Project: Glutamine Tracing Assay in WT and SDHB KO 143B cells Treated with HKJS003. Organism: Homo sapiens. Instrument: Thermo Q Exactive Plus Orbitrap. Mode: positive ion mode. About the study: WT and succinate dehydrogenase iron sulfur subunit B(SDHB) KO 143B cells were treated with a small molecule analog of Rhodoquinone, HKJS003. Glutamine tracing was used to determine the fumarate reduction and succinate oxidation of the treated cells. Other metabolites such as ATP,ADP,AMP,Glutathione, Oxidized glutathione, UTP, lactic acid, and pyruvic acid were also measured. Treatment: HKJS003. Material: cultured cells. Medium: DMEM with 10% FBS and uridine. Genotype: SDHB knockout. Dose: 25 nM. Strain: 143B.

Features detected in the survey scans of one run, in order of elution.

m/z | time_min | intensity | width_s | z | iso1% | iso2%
748.284 | 8.01 | 2.4e5 | 9 | - | - | -
156.991 | 8.01 | 1.4e5 | 23 | - | - | -
139.018 | 8.01 | 1.3e5 | 21 | - | - | -
153.102 | 8.01 | 1.2e5 | 76 | - | - | -
258.141 | 8.03 | 3.9e5 | 10 | - | - | -
666.248 | 8.03 | 2.6e5 | 9 | - | - | -
140.126 | 8.03 | 1.9e5 | 111 | - | - | -
668.265 | 8.03 | 1.9e5 | 6 | - | - | -
254.021 | 8.03 | 1.5e5 | 13 | - | - | -
100.564 | 8.03 | 1.2e5 | 10 | - | - | -
445.163 | 8.06 | 2.8e5 | 11 | - | - | -
98.984 | 8.06 | 2.6e5 | 7 | - | - | -
131.082 | 8.06 | 2.0e5 | 10 | - | - | -
543.673 | 8.06 | 1.5e5 | 9 | - | - | -
166.062 | 8.06 | 1.2e5 | 9 | - | - | -
469.198 | 8.08 | 3.6e5 | 17 | - | - | -
98.985 | 8.08 | 3.0e5 | 11 | - | - | -
98.984 | 8.08 | 2.7e5 | 13 | - | - | -
71.073 | 8.08 | 2.3e5 | 10 | - | - | -
185.165 | 8.08 | 2.2e5 | 20 | - | - | -
166.027 | 8.08 | 2.1e5 | 13 | - | - | -
203.223 | 8.08 | 1.8e5 | 30 | - | - | -
157.989 | 8.08 | 1.4e5 | 23 | - | - | -
684.193 | 8.10 | 3.7e5 | 7 | - | - | -
114.111 | 8.10 | 2.0e5 | 9 | - | - | -
522.202 | 8.10 | 1.8e5 | 10 | - | - | -
159.149 | 8.13 | 2.6e5 | 108 | - | - | -
240.100 | 8.13 | 1.7e5 | 11 | - | - | -
122.097 | 8.13 | 1.3e5 | 14 | - | - | -
92.037 | 8.22 | 2.6e5 | 13 | - | - | -
111.056 | 8.22 | 2.0e5 | 14 | - | - | -
75.058 | 8.25 | 3.3e5 | 14 | - | - | -
148.074 | 8.27 | 4.1e5 | 16 | - | - | -
365.175 | 8.27 | 2.2e5 | 20 | - | - | -
152.087 | 8.29 | 4.4e5 | 14 | - | - | -
128.018 | 8.29 | 4.3e5 | 16 | - | - | -
89.061 | 8.29 | 3.5e5 | 14 | - | - | -
91.059 | 8.29 | 3.3e5 | 23 | - | - | -
73.790 | 8.29 | 3.1e5 | 8 | - | - | -
108.012 | 8.29 | 1.6e5 | 13 | - | - | -
112.112 | 8.32 | 2.3e5 | 40 | - | - | -
89.046 | 8.32 | 2.2e5 | 16 | - | - | -
542.069 | 8.32 | 2.2e5 | 8 | - | - | -
89.028 | 8.32 | 2.2e5 | 11 | - | - | -
133.099 | 8.32 | 2.2e5 | 33 | - | - | -
97.108 | 8.32 | 1.9e5 | 7 | - | - | -
89.050 | 8.34 | 3.6e5 | 13 | - | - | -
158.097 | 8.34 | 3.1e5 | 52 | - | - | -
120.081 | 8.34 | 2.9e5 | 37 | - | - | -
127.025 | 8.34 | 2.8e5 | 16 | - | - | -
100.030 | 8.34 | 1.7e5 | 13 | - | - | -
89.068 | 8.34 | 1.6e5 | 10 | - | - | -
332.562 | 8.36 | 3.8e5 | 14 | - | - | -
169.986 | 8.36 | 3.3e5 | 11 | - | - | -
89.059 | 8.36 | 2.8e5 | 8 | - | - | -
90.063 | 8.36 | 2.7e5 | 16 | - | - | -
190.119 | 8.36 | 1.7e5 | 8 | - | - | -
136.051 | 8.39 | 4.4e5 | 14 | - | - | -
686.099 | 8.39 | 4.1e5 | 14 | - | - | -
272.172 | 8.39 | 4.0e5 | 37 | - | - | -
91.071 | 8.39 | 2.6e5 | 16 | - | - | -
179.064 | 8.39 | 2.5e5 | 33 | - | - | -
93.045 | 8.39 | 2.1e5 | 24 | - | - | -
172.116 | 8.39 | 1.9e5 | 21 | - | - | -
147.169 | 8.39 | 1.3e5 | 16 | - | - | -
158.046 | 8.41 | 4.4e5 | 16 | - | - | -
138.071 | 8.41 | 3.5e5 | 10 | - | - | -
194.085 | 8.41 | 1.7e5 | 6 | - | - | -
139.068 | 8.43 | 2.8e5 | 11 | - | - | -
365.105 | 8.43 | 2.5e5 | 7 | - | - | -
329.149 | 8.43 | 2.5e5 | 6 | - | - | -
178.074 | 8.43 | 2.2e5 | 9 | - | - | -
177.078 | 8.43 | 2.2e5 | 13 | - | - | -
329.136 | 8.43 | 2.1e5 | 17 | - | - | -
191.068 | 8.46 | 2.5e5 | 10 | - | - | -
217.070 | 8.46 | 2.4e5 | 9 | - | - | -
135.055 | 8.46 | 2.2e5 | 13 | - | - | -
109.095 | 8.46 | 2.1e5 | 4 | - | - | -
212.053 | 8.46 | 2.0e5 | 7 | - | - | -
193.081 | 8.46 | 1.7e5 | 10 | - | - | -
178.059 | 8.46 | 1.6e5 | 7 | - | - | -
232.065 | 8.46 | 1.3e5 | 9 | - | - | -
156.991 | 8.46 | 1.2e5 | 13 | - | - | -
233.077 | 8.46 | 1.1e5 | 10 | - | - | -
111.044 | 8.46 | 1.0e5 | 11 | - | - | -
120.102 | 8.46 | 8.1e4 | 13 | - | - | -
156.150 | 8.46 | 6.7e4 | 10 | - | - | -
241.143 | 8.48 | 1.1e5 | 6 | - | - | -
258.145 | 8.48 | 1.1e5 | 10 | - | - | -
235.129 | 8.48 | 9.7e4 | 6 | - | - | -
269.211 | 8.48 | 7.4e4 | 10 | - | - | -
273.175 | 8.48 | 6.7e4 | 11 | - | - | -
112.051 | 8.48 | 6.5e4 | 7 | - | - | -
246.181 | 8.51 | 3.6e5 | 13 | - | - | -
240.146 | 8.51 | 1.5e5 | 7 | - | - | -
117.066 | 8.51 | 1.4e5 | 14 | - | - | -
298.957 | 8.51 | 1.2e5 | 14 | - | - | -
267.098 | 8.51 | 1.2e5 | 9 | - | - | -
357.072 | 8.51 | 9.2e4 | 16 | - | - | -
124.041 | 8.51 | 8.7e4 | 7 | - | - | -
288.075 | 8.51 | 8.2e4 | 13 | - | - | -
358.069 | 8.51 | 7.5e4 | 6 | - | - | -
120.045 | 8.51 | 6.7e4 | 10 | - | - | -
182.165 | 8.53 | 3.3e5 | 168 | - | - | -
72.045 | 8.53 | 1.1e5 | 10 | - | - | -
665.152 | 8.53 | 1.1e5 | 10 | - | - | -
349.057 | 8.53 | 1.0e5 | 10 | - | - | -
664.155 | 8.53 | 8.7e4 | 7 | - | - | -
159.113 | 8.53 | 8.3e4 | 14 | - | - | -
153.071 | 8.55 | 2.9e5 | 6 | - | - | -
172.133 | 8.55 | 1.4e5 | 16 | - | - | -
202.180 | 8.55 | 1.3e5 | 20 | - | - | -
203.223 | 8.55 | 1.2e5 | 18 | - | - | -
129.068 | 8.55 | 8.8e4 | 7 | - | - | -
277.200 | 8.55 | 5.0e4 | 7 | - | - | -
643.172 | 8.58 | 1.9e5 | 11 | 1 | 60 | -
642.174 | 8.58 | 1.6e5 | 9 | - | - | -
313.125 | 8.58 | 1.4e5 | 7 | - | - | -
212.212 | 8.58 | 1.4e5 | 20 | - | - | -
276.156 | 8.58 | 1.3e5 | 10 | - | - | -
648.188 | 8.58 | 1.0e5 | 9 | - | - | -
91.030 | 8.58 | 1.0e5 | 16 | - | - | -
146.154 | 8.58 | 8.6e4 | 13 | - | - | -
79.022 | 8.58 | 8.1e4 | 14 | - | - | -
624.200 | 8.58 | 7.7e4 | 7 | - | - | -
284.197 | 8.58 | 6.8e4 | 13 | - | - | -
100.022 | 8.60 | 4.2e5 | 11 | - | - | -
233.059 | 8.60 | 3.7e5 | 10 | - | - | -
76.022 | 8.60 | 2.2e5 | 13 | - | - | -
146.981 | 8.60 | 2.1e5 | 20 | - | - | -
88.113 | 8.60 | 1.2e5 | 18 | - | - | -
338.083 | 8.60 | 1.0e5 | 11 | - | - | -
105.045 | 8.60 | 8.4e4 | 18 | - | - | -
142.134 | 8.60 | 8.2e4 | 14 | - | - | -
190.108 | 8.60 | 7.3e4 | 11 | - | - | -
621.189 | 8.62 | 4.4e5 | 11 | - | - | -
620.192 | 8.62 | 4.2e5 | 11 | - | - | -
87.045 | 8.62 | 3.6e5 | 13 | - | - | -
615.175 | 8.62 | 2.8e5 | 10 | 1 | 57 | -
92.037 | 8.62 | 2.5e5 | 161 | - | - | -
626.206 | 8.62 | 2.3e5 | 10 | 1 | 42 | -
239.073 | 8.62 | 1.8e5 | 10 | - | - | -
519.179 | 8.62 | 1.7e5 | 10 | - | - | -
625.208 | 8.62 | 1.6e5 | 10 | - | - | -
76.021 | 8.62 | 1.5e5 | 6 | - | - | -
145.170 | 8.62 | 9.9e4 | 14 | - | - | -
228.171 | 8.62 | 9.4e4 | 13 | - | - | -
145.134 | 8.62 | 8.5e4 | 9 | - | - | -
139.050 | 8.62 | 8.2e4 | 11 | - | - | -
91.055 | 8.62 | 7.8e4 | 13 | - | - | -
647.189 | 8.62 | 7.8e4 | 11 | - | - | -
180.045 | 8.62 | 7.7e4 | 9 | - | - | -
171.145 | 8.62 | 7.6e4 | 11 | - | - | -
618.183 | 8.62 | 7.1e4 | 9 | - | - | -
86.061 | 8.65 | 4.3e5 | 18 | - | - | -
244.166 | 8.65 | 4.3e5 | 33 | - | - | -
162.022 | 8.65 | 4.2e5 | 10 | - | - | -
101.060 | 8.65 | 3.4e5 | 10 | - | - | -
75.058 | 8.65 | 3.1e5 | 26 | - | - | -
347.043 | 8.65 | 2.0e5 | 16 | 1 | 37 | -
96.045 | 8.65 | 1.6e5 | 26 | - | - | -
88.022 | 8.65 | 1.4e5 | 21 | - | - | -
524.196 | 8.65 | 1.4e5 | 13 | - | - | -
89.108 | 8.65 | 1.3e5 | 27 | - | - | -
332.080 | 8.65 | 1.2e5 | 13 | - | - | -
291.064 | 8.65 | 1.1e5 | 9 | - | - | -
286.238 | 8.65 | 8.8e4 | 16 | - | - | -
77.022 | 8.65 | 8.6e4 | 10 | - | - | -
350.326 | 8.65 | 6.7e4 | 13 | - | - | -
100.076 | 8.67 | 4.0e5 | 14 | - | - | -
107.047 | 8.67 | 2.2e5 | 13 | - | - | -
140.126 | 8.67 | 1.6e5 | 20 | - | - | -
239.139 | 8.67 | 1.5e5 | 26 | - | - | -
108.084 | 8.67 | 1.0e5 | 10 | - | - | -
296.081 | 8.67 | 8.1e4 | 10 | - | - | -
146.046 | 8.67 | 8.1e4 | 13 | - | - | -
352.062 | 8.69 | 4.0e5 | 16 | - | - | -
214.091 | 8.69 | 4.0e5 | 21 | - | - | -
333.177 | 8.69 | 3.9e5 | 10 | - | - | -
334.079 | 8.69 | 3.6e5 | 16 | - | - | -
175.084 | 8.69 | 3.2e5 | 13 | - | - | -
112.087 | 8.69 | 2.8e5 | 37 | - | - | -
105.065 | 8.69 | 2.6e5 | 7 | - | - | -
337.084 | 8.69 | 2.3e5 | 14 | - | - | -
80.050 | 8.69 | 1.9e5 | 33 | - | - | -
252.108 | 8.69 | 1.7e5 | 9 | - | - | -
158.081 | 8.69 | 1.1e5 | 16 | - | - | -
391.194 | 8.69 | 1.1e5 | 6 | - | - | -
136.077 | 8.72 | 4.5e5 | 27 | - | - | -
403.132 | 8.72 | 4.3e5 | 11 | - | - | -
104.056 | 8.72 | 3.1e5 | 10 | - | - | -
146.081 | 8.72 | 1.7e5 | 6 | - | - | -
518.156 | 8.74 | 4.2e5 | 7 | 1 | 45 | -
103.059 | 8.74 | 3.2e5 | 14 | - | - | -
137.071 | 8.74 | 2.1e5 | 13 | - | - | -
298.097 | 8.74 | 2.1e5 | 10 | - | - | -
175.090 | 8.74 | 2.0e5 | 7 | - | - | -
129.085 | 8.74 | 1.8e5 | 14 | - | - | -
119.085 | 8.74 | 1.2e5 | 10 | - | - | -
118.061 | 8.77 | 3.3e5 | 11 | - | - | -
264.047 | 8.77 | 2.1e5 | 17 | - | - | -
496.174 | 8.77 | 2.0e5 | 8 | - | - | -
131.034 | 8.77 | 1.5e5 | 13 | - | - | -
421.111 | 8.79 | 3.5e5 | 6 | - | - | -
115.087 | 8.79 | 3.0e5 | 16 | - | - | -
114.055 | 8.79 | 2.4e5 | 7 | - | - | -
128.144 | 8.79 | 1.3e5 | 24 | - | - | -
184.058 | 8.81 | 4.2e5 | 8 | - | - | -
184.104 | 8.81 | 3.6e5 | 11 | - | - | -
70.066 | 8.81 | 3.3e5 | 38 | - | - | -
184.156 | 8.81 | 3.3e5 | 24 | - | - | -
200.103 | 8.81 | 2.2e5 | 11 | - | - | -
449.088 | 8.81 | 2.1e5 | 14 | - | - | -
381.151 | 8.81 | 1.6e5 | 14 | - | - | -
339.108 | 8.84 | 3.7e5 | 13 | - | - | -
390.125 | 8.84 | 3.7e5 | 13 | - | - | -
264.055 | 8.84 | 1.6e5 | 18 | - | - | -
79.042 | 8.84 | 1.6e5 | 8 | - | - | -
91.784 | 8.86 | 2.8e5 | 14 | - | - | -
179.126 | 8.88 | 2.0e5 | 40 | - | - | -
286.591 | 8.88 | 1.2e5 | 14 | - | - | -
71.072 | 8.88 | 8.7e4 | 13 | - | - | -
592.162 | 8.91 | 3.8e5 | 10 | - | - | -
561.197 | 8.91 | 3.5e5 | 10 | - | - | -
578.227 | 8.91 | 3.3e5 | 11 | - | - | -
480.653 | 8.91 | 2.9e5 | 10 | - | - | -
139.055 | 8.91 | 2.6e5 | 16 | - | - | -
297.588 | 8.91 | 2.1e5 | 14 | - | - | -
134.045 | 8.91 | 1.7e5 | 24 | - | - | -
135.042 | 8.91 | 1.6e5 | 7 | - | - | -
395.599 | 8.91 | 1.5e5 | 11 | - | - | -
87.094 | 8.91 | 1.4e5 | 36 | - | - | -
80.973 | 8.91 | 1.2e5 | 14 | - | - | -
304.187 | 8.93 | 2.7e5 | 11 | - | - | -
156.042 | 8.93 | 2.5e5 | 13 | - | - | -
138.058 | 8.93 | 2.1e5 | 10 | - | - | -
405.095 | 8.93 | 2.0e5 | 16 | - | - | -
134.118 | 8.93 | 1.5e5 | 165 | - | - | -
185.293 | 8.93 | 1.1e5 | 11 | - | - | -
184.108 | 8.95 | 4.5e5 | 17 | - | - | -
207.059 | 8.95 | 2.3e5 | 21 | - | - | -
91.030 | 8.95 | 1.4e5 | 36 | - | - | -
378.124 | 8.98 | 2.7e5 | 14 | - | - | -
79.022 | 8.98 | 1.2e5 | 29 | - | - | -
302.064 | 8.98 | 1.1e5 | 13 | - | - | -
184.099 | 9.00 | 4.5e5 | 7 | - | - | -
974.219 | 9.03 | 1.3e5 | 7 | - | - | -
263.055 | 9.05 | 1.8e5 | 22 | - | - | -
119.084 | 9.05 | 7.5e4 | 43 | - | - | -
87.049 | 9.05 | 4.7e4 | 14 | - | - | -
263.050 | 9.07 | 2.7e5 | 13 | - | - | -
813.137 | 9.07 | 1.7e5 | 10 | - | - | -
133.099 | 9.07 | 1.6e5 | 10 | - | - | -
431.028 | 9.07 | 1.1e5 | 10 | - | - | -
417.091 | 9.07 | 9.7e4 | 7 | - | - | -
455.076 | 9.07 | 5.5e4 | 7 | - | - | -
588.076 | 9.10 | 1.5e5 | 14 | - | - | -
234.025 | 9.10 | 1.5e5 | 10 | - | - | -
97.028 | 9.10 | 1.4e5 | 7 | - | - | -
228.171 | 9.10 | 9.6e4 | 74 | - | - | -
119.086 | 9.10 | 6.8e4 | 20 | - | - | -
213.094 | 9.10 | 6.2e4 | 10 | - | - | -
105.063 | 9.10 | 5.6e4 | 82 | - | - | -
106.087 | 9.10 | 5.0e4 | 7 | - | - | -
139.058 | 9.12 | 2.8e5 | 6 | - | - | -
387.153 | 9.12 | 1.9e5 | 13 | - | - | -
423.079 | 9.12 | 1.8e5 | 7 | - | - | -
289.144 | 9.12 | 1.4e5 | 20 | - | - | -
616.045 | 9.12 | 1.4e5 | 10 | - | - | -
216.014 | 9.12 | 1.3e5 | 10 | - | - | -
246.110 | 9.12 | 8.7e4 | 10 | - | - | -
192.033 | 9.12 | 6.9e4 | 10 | - | - | -
171.146 | 9.12 | 6.3e4 | 6 | - | - | -
101.060 | 9.12 | 4.0e4 | 11 | - | - | -
132.077 | 9.14 | 3.1e5 | 11 | - | - | -
819.124 | 9.14 | 2.4e5 | 9 | 1 | 32 | -
316.056 | 9.14 | 1.3e5 | 10 | - | - | -
213.040 | 9.14 | 1.2e5 | 10 | - | - | -
184.038 | 9.14 | 1.0e5 | 13 | - | - | -
757.089 | 9.14 | 9.7e4 | 13 | - | - | -
79.042 | 9.14 | 9.6e4 | 22 | - | - | -
170.058 | 9.14 | 8.2e4 | 20 | - | - | -
163.054 | 9.14 | 4.8e4 | 59 | - | - | -
257.141 | 9.14 | 4.1e4 | 10 | - | - | -
74.077 | 9.14 | 3.3e4 | 16 | - | - | -
97.029 | 9.17 | 2.6e5 | 9 | - | - | -
250.130 | 9.17 | 2.2e5 | 14 | - | - | -
109.029 | 9.17 | 1.2e5 | 11 | - | - | -
256.144 | 9.17 | 1.1e5 | 14 | - | - | -
809.011 | 9.17 | 1.1e5 | 11 | - | - | -
572.068 | 9.17 | 9.5e4 | 13 | - | - | -
74.094 | 9.17 | 9.0e4 | 6 | - | - | -
415.122 | 9.17 | 7.8e4 | 7 | - | - | -
141.059 | 9.17 | 6.8e4 | 7 | - | - | -
325.043 | 9.17 | 6.2e4 | 16 | - | - | -
417.377 | 9.17 | 6.1e4 | 32 | - | - | -
240.142 | 9.17 | 4.2e4 | 22 | - | - | -
130.123 | 9.17 | 4.1e4 | 20 | - | - | -
245.113 | 9.19 | 4.1e5 | 14 | 1 | 15 | -
98.061 | 9.19 | 3.3e5 | 10 | - | - | -
251.127 | 9.19 | 2.2e5 | 11 | - | - | -
145.063 | 9.19 | 1.7e5 | 11 | - | - | -
127.039 | 9.19 | 1.7e5 | 10 | - | - | -
169.063 | 9.19 | 1.0e5 | 13 | - | - | -
613.094 | 9.19 | 8.8e4 | 7 | - | - | -
97.041 | 9.19 | 7.1e4 | 11 | - | - | -
127.052 | 9.19 | 7.0e4 | 9 | - | - | -
482.406 | 9.19 | 7.0e4 | 48 | - | - | -
450.067 | 9.19 | 6.8e4 | 11 | - | - | -
133.105 | 9.19 | 6.6e4 | 75 | - | - | -
89.071 | 9.19 | 6.6e4 | 42 | - | - | -
72.045 | 9.19 | 4.5e4 | 16 | - | - | -
96.081 | 9.22 | 4.3e5 | 26 | - | - | -
325.056 | 9.22 | 1.8e5 | 11 | - | - | -
616.152 | 9.22 | 1.3e5 | 10 | - | - | -
255.147 | 9.22 | 7.4e4 | 13 | - | - | -
105.045 | 9.22 | 7.1e4 | 178 | - | - | -
112.051 | 9.22 | 6.4e4 | 17 | - | - | -
399.250 | 9.22 | 6.1e4 | 62 | - | - | -
182.081 | 9.22 | 5.8e4 | 22 | - | - | -
274.092 | 9.22 | 5.7e4 | 7 | - | - | -
192.139 | 9.22 | 4.4e4 | 19 | - | - | -
222.116 | 9.24 | 1.1e5 | 16 | - | - | -
108.045 | 9.24 | 9.8e4 | 10 | - | - | -
85.042 | 9.24 | 5.9e4 | 7 | - | - | -
333.300 | 9.24 | 3.6e4 | 12 | - | - | -
260.053 | 9.26 | 2.2e5 | 10 | - | - | -
133.099 | 9.26 | 1.4e5 | 96 | - | - | -
646.044 | 9.26 | 6.9e4 | 17 | - | - | -
118.082 | 9.26 | 5.6e4 | 113 | - | - | -
158.137 | 9.26 | 5.1e4 | 75 | - | - | -
98.097 | 9.29 | 3.3e5 | 247 | - | - | -
74.100 | 9.29 | 1.3e5 | 10 | - | - | -
426.991 | 9.29 | 8.8e4 | 19 | - | - | -
276.119 | 9.29 | 6.8e4 | 12 | - | - | -
209.033 | 9.29 | 4.5e4 | 19 | - | - | -
154.123 | 9.29 | 4.2e4 | 22 | - | - | -
313.321 | 9.29 | 4.0e4 | 58 | - | - | -
536.374 | 9.29 | 3.9e4 | 7 | - | - | -
269.248 | 9.29 | 3.7e4 | 26 | - | - | -
835.117 | 9.29 | 3.7e4 | 9 | - | - | -
128.082 | 9.29 | 3.4e4 | 16 | - | - | -
288.147 | 9.31 | 1.5e5 | 13 | - | - | -
652.054 | 9.31 | 1.3e5 | 10 | 1 | 31 | -
376.053 | 9.31 | 1.0e5 | 10 | - | - | -
262.103 | 9.31 | 6.6e4 | 26 | - | - | -
265.080 | 9.31 | 5.0e4 | 16 | - | - | -
284.127 | 9.31 | 3.6e4 | 6 | - | - | -
144.102 | 9.31 | 3.6e4 | 9 | - | - | -
236.108 | 9.31 | 3.0e4 | 9 | - | - | -
241.031 | 9.34 | 2.3e5 | 10 | - | - | -
214.969 | 9.34 | 1.1e5 | 10 | - | - | -
190.108 | 9.34 | 8.0e4 | 148 | - | - | -
283.130 | 9.34 | 6.7e4 | 14 | - | - | -
222.112 | 9.34 | 4.9e4 | 35 | - | - | -
231.098 | 9.36 | 3.1e5 | 12 | - | - | -
279.686 | 9.36 | 1.2e5 | 17 | 2 | 37 | -
398.035 | 9.36 | 5.1e4 | 9 | - | - | -
255.196 | 9.36 | 5.0e4 | 17 | - | - | -
124.112 | 9.36 | 4.5e4 | 87 | - | - | -
232.095 | 9.36 | 4.3e4 | 6 | - | - | -
513.140 | 9.36 | 4.1e4 | 12 | - | - | -
193.085 | 9.36 | 4.1e4 | 9 | - | - | -
235.111 | 9.36 | 4.1e4 | 7 | - | - | -
333.083 | 9.36 | 4.0e4 | 13 | - | - | -
186.149 | 9.36 | 4.0e4 | 13 | - | - | -
280.150 | 9.38 | 3.2e5 | 10 | 1 | 32 | -
196.010 | 9.38 | 1.8e5 | 12 | - | - | -
283.153 | 9.38 | 1.7e5 | 12 | - | - | -
259.129 | 9.38 | 1.4e5 | 12 | - | - | -
402.136 | 9.38 | 9.7e4 | 13 | - | - | -
191.066 | 9.38 | 8.3e4 | 17 | - | - | -
278.136 | 9.38 | 7.0e4 | 12 | - | - | -
379.076 | 9.38 | 7.0e4 | 6 | - | - | -
235.093 | 9.38 | 6.1e4 | 23 | - | - | -
190.993 | 9.38 | 5.7e4 | 6 | - | - | -
97.085 | 9.38 | 4.5e4 | 13 | - | - | -
165.068 | 9.38 | 4.3e4 | 12 | - | - | -
142.142 | 9.38 | 4.1e4 | 32 | - | - | -
213.124 | 9.38 | 4.0e4 | 14 | - | - | -
117.139 | 9.38 | 3.9e4 | 14 | - | - | -
132.056 | 9.38 | 3.9e4 | 14 | - | - | -
93.045 | 9.38 | 3.9e4 | 14 | - | - | -
217.992 | 9.38 | 3.8e4 | 7 | - | - | -
304.138 | 9.41 | 3.0e5 | 10 | - | - | -
275.171 | 9.41 | 2.9e5 | 13 | - | - | -
315.095 | 9.41 | 1.8e5 | 9 | - | - | -
321.103 | 9.41 | 1.5e5 | 10 | - | - | -
336.087 | 9.41 | 1.4e5 | 16 | - | - | -
482.188 | 9.41 | 1.4e5 | 9 | - | - | -
112.112 | 9.41 | 1.3e5 | 12 | - | - | -
389.121 | 9.41 | 1.3e5 | 12 | - | - | -
253.008 | 9.41 | 1.1e5 | 14 | - | - | -
347.168 | 9.41 | 9.3e4 | 12 | - | - | -
436.075 | 9.41 | 8.0e4 | 12 | - | - | -
302.132 | 9.41 | 7.1e4 | 6 | - | - | -
192.088 | 9.41 | 7.1e4 | 9 | - | - | -
458.057 | 9.41 | 6.5e4 | 7 | - | - | -
438.379 | 9.41 | 6.4e4 | 87 | - | - | -
320.112 | 9.41 | 6.3e4 | 9 | - | - | -
